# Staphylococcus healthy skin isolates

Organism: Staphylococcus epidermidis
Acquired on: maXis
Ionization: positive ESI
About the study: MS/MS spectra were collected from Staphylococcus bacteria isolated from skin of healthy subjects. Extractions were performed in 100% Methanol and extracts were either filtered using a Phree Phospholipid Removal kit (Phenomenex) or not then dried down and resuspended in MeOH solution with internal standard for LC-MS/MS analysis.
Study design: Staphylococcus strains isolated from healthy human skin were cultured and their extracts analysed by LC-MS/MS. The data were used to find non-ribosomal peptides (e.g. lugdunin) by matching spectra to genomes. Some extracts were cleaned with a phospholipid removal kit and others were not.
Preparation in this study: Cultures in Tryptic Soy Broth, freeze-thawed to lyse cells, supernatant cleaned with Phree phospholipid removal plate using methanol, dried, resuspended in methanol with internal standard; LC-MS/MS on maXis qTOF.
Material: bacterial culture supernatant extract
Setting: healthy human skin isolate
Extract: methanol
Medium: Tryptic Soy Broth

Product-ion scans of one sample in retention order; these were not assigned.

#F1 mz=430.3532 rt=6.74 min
> 25 %:
341.300; 412.345; 430.354
≤ 25 %:
301.127; 311.280; 342.297; 342.322; 343.272; 369.244; 369.297; 370.265; 384.344; 392.271; 394.339

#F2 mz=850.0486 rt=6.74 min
> 25 %:
808.006; 850.051
≤ 25 %:
84.088; 231.082; 251.923; 324.935; 342.178; 357.207; 410.197; 635.991; 655.965; 675.989; 725.223; 808.987

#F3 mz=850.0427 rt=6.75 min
> 25 %:
807.999; 850.052
≤ 25 %:
174.995; 321.929; 358.203; 442.003; 446.166; 491.209; 544.297; 675.987; 676.968; 695.963; 702.834; 809.005

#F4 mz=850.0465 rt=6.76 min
> 25 %:
346.107; 675.975; 807.999; 850.038
≤ 25 %:
160.042; 230.132; 236.967; 266.086; 367.213; 411.299; 449.954; 563.956; 655.968; 808.974

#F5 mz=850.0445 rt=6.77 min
> 25 %:
807.997
≤ 25 %:
227.933; 245.935; 246.920; 279.916; 297.931; 299.258; 310.141; 357.951; 563.869; 676.988; 808.944; 809.017; 810.018

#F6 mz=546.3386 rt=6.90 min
> 25 %:
263.049; 319.107; 375.174; 431.230; 487.293; 488.301
≤ 25 %:
321.118; 375.095; 376.180; 431.183; 432.232; 487.510; 488.263; 509.271

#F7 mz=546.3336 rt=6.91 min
> 25 %:
263.043; 375.170; 431.244; 487.293; 488.301
≤ 25 %:
261.937; 319.103; 320.126; 376.175; 377.183; 431.201; 432.238; 487.226; 505.309

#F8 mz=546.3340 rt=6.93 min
> 25 %:
263.052; 319.112; 375.173; 431.232; 487.295
≤ 25 %:
168.065; 213.161; 263.023; 320.107; 376.148; 376.185; 377.169; 488.305; 509.292

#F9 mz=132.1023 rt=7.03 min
> 25 %:
132.103
≤ 25 %:
86.099

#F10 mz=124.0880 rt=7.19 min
> 25 %:
124.088
≤ 25 %:
115.966

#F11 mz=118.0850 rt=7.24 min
> 25 %:
118.053; 118.089

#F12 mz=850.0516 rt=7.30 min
> 25 %:
807.998; 850.047
≤ 25 %:
245.938; 287.945; 339.938; 345.121; 410.986; 413.269; 523.968; 543.971; 563.974; 675.985; 808.997; 842.417

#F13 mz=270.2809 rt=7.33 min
> 25 %:
270.279
≤ 25 %:
254.046

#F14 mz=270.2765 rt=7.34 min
> 25 %:
228.235; 251.192
≤ 25 %:
194.124

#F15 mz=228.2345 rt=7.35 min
> 25 %:
228.233
≤ 25 %:
98.103; 168.067; 181.071; 181.102; 209.086; 211.122

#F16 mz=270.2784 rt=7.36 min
> 25 %:
270.275
≤ 25 %:
270.236

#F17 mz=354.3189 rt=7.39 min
> 25 %:
331.290; 354.321
≤ 25 %:
142.930; 222.056; 225.103; 314.295; 332.306; 336.333; 338.357; 349.314

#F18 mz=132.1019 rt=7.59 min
> 25 %:
86.100; 132.104
≤ 25 %:
87.964

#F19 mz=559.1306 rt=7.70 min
> 25 %:
559.134
≤ 25 %:
205.044; 215.026; 224.063; 227.026; 244.128; 282.047; 299.056; 300.065; 319.226; 357.082; 360.030; 372.070; 458.341

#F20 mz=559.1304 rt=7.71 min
> 25 %:
178.119; 223.063; 224.058; 225.064; 227.039; 376.085; 559.131
≤ 25 %:
224.033; 243.132; 298.032; 301.055; 372.093; 432.234; 449.114

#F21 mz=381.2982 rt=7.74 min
> 25 %:
381.300
≤ 25 %:
309.056

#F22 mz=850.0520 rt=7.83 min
> 25 %:
248.916; 489.282; 543.939; 807.998; 809.004
≤ 25 %:
238.000; 339.955; 451.913; 451.961; 489.243; 618.555; 807.759; 808.871; 847.534

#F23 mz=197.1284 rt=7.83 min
> 25 %:
197.125
≤ 25 %:
91.056; 95.077; 134.087; 154.062; 169.136; 170.121

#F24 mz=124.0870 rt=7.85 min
> 25 %:
124.083
≤ 25 %:
115.962

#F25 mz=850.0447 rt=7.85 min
> 25 %:
808.006
≤ 25 %:
299.871; 317.918; 319.916; 341.302; 412.938; 431.918; 431.952; 451.963; 489.306; 543.959; 675.986; 807.864; 809.004

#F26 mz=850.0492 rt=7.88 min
> 25 %:
808.004; 850.050
≤ 25 %:
177.009; 236.958; 245.920; 451.937; 487.266; 489.292; 489.407; 563.887; 675.965; 693.981; 807.867; 808.980

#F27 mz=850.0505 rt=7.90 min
> 25 %:
543.965; 676.008; 807.995; 809.005; 850.057
≤ 25 %:
170.981; 225.932; 230.907; 236.952; 246.913; 247.927; 563.957; 655.973; 675.977

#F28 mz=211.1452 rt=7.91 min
> 25 %:
211.147
≤ 25 %:
98.060; 136.082; 183.148

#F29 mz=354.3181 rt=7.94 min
> 25 %:
331.306; 332.311; 354.320
≤ 25 %:
111.065; 142.944; 203.180; 293.230; 295.281; 313.275; 314.285; 331.241; 349.298; 352.277

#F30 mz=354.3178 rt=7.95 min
> 25 %:
331.304; 354.317
≤ 25 %:
117.075; 131.079; 142.948; 173.131; 205.048; 251.262; 283.237; 313.299; 314.266; 314.286; 332.303; 333.306

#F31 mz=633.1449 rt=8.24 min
> 25 %:
633.152
≤ 25 %:
192.182; 195.001; 223.073; 225.059; 301.056; 355.064; 356.072; 357.070; 371.100; 372.081; 373.101; 374.095; 447.119

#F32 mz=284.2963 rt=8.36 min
> 25 %:
100.072; 195.174; 225.869; 282.278
≤ 25 %:
244.257

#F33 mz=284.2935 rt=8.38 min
> 25 %:
99.081; 138.905; 200.995; 207.223; 247.245; 282.201
≤ 25 %:
214.106

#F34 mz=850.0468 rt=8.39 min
> 25 %:
807.997; 850.052
≤ 25 %:
245.941; 282.285; 301.794; 371.123; 409.337; 655.987; 675.949; 675.985; 676.970; 807.858; 808.999; 809.997

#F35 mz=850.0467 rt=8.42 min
> 25 %:
808.009
≤ 25 %:
118.123; 137.094; 225.937; 276.980; 425.767; 451.965; 461.415; 581.962; 607.914; 656.982; 675.946; 695.974; 808.989

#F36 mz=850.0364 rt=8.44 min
> 25 %:
808.002; 850.028
≤ 25 %:
238.955; 248.894; 254.939; 359.947; 412.937; 439.977; 445.129; 563.972; 593.964; 655.975; 675.964; 808.995

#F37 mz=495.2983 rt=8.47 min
> 25 %:
495.292
≤ 25 %:
149.037; 163.172; 167.112; 197.187; 284.044; 301.092; 334.237; 355.070; 381.290; 457.220; 489.556; 493.389; 493.480

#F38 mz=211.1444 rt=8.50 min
> 25 %:
211.142
≤ 25 %:
155.145

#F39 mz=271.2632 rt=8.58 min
> 25 %:
271.267
≤ 25 %:
103.079; 182.158; 211.119; 211.146; 212.147; 255.123

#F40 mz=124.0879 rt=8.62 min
> 25 %:
124.086
≤ 25 %:
106.030

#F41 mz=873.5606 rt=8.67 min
> 25 %:
873.555
≤ 25 %:
272.223; 313.277; 347.101; 365.109; 405.132; 469.182; 617.315; 618.307; 631.339; 646.371; 659.359; 704.028; 709.306

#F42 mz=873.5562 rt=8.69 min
> 25 %:
873.557
≤ 25 %:
238.114; 271.210; 271.232; 285.250; 313.273; 347.099; 405.143; 575.479; 617.309; 618.311; 646.356; 659.297; 659.366

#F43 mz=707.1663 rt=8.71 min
> 25 %:
223.070; 224.041; 265.964; 283.046; 284.812; 299.065; 357.095; 358.098; 371.099; 373.097; 375.105; 430.030; 431.086; 520.936

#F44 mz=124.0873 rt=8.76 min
> 25 %:
124.087
≤ 25 %:
123.088; 123.964; 124.003

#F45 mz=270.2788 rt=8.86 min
> 25 %:
270.279
≤ 25 %:
253.174

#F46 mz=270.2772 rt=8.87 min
> 25 %:
270.279
≤ 25 %:
268.169

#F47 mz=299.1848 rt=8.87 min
> 25 %:
299.180
≤ 25 %:
199.014; 258.254

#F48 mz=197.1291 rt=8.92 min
> 25 %:
197.128
≤ 25 %:
169.135

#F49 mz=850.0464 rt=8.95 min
> 25 %:
807.998; 850.046
≤ 25 %:
101.099; 190.905; 209.145; 247.004; 247.918; 359.932; 523.940; 583.954; 655.959; 675.990; 693.961; 808.976

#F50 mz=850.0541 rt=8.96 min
> 25 %:
808.006; 809.003
≤ 25 %:
192.903; 236.964; 303.006; 319.928; 451.942; 543.961; 675.969; 695.993; 757.032; 807.904; 810.008; 838.607

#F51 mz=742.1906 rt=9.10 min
> 25 %:
239.091; 299.061; 300.069; 359.026; 503.110; 504.093
≤ 25 %:
225.042; 281.052; 342.021; 355.070; 356.076; 415.038; 417.040; 430.071

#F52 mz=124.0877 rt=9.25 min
> 25 %:
124.086
≤ 25 %:
124.142

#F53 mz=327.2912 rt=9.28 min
> 25 %:
95.085; 111.124; 176.847; 195.172; 271.264
≤ 25 %:
97.099

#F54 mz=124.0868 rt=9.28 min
> 25 %:
124.087
≤ 25 %:
123.083

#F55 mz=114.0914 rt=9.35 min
> 25 %:
114.091
≤ 25 %:
109.229

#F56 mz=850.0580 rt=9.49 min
> 25 %:
285.015; 299.065; 355.072; 356.068; 359.024; 371.104; 372.103; 429.089; 445.114; 808.010
≤ 25 %:
267.003; 373.086; 447.117; 675.970

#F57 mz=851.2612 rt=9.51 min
> 25 %:
223.066; 297.080; 299.061; 355.069; 356.076; 359.033; 371.106; 372.102; 429.089; 445.114; 446.119; 807.999
≤ 25 %:
285.011; 357.071

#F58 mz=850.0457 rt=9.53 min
> 25 %:
299.062; 355.065; 371.100; 372.102; 807.992; 850.043
≤ 25 %:
283.030; 285.021; 286.003; 374.081; 445.114; 675.976; 809.015; 809.043

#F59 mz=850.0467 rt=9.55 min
> 25 %:
807.996; 850.046
≤ 25 %:
266.993; 299.063; 300.076; 355.072; 359.033; 369.993; 371.102; 445.129; 544.837; 675.995; 807.903; 808.970

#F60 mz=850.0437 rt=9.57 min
> 25 %:
355.069; 371.109; 807.997; 850.054
≤ 25 %:
223.053; 270.903; 281.047; 297.092; 299.924; 371.025; 446.133; 471.967; 808.993; 810.007
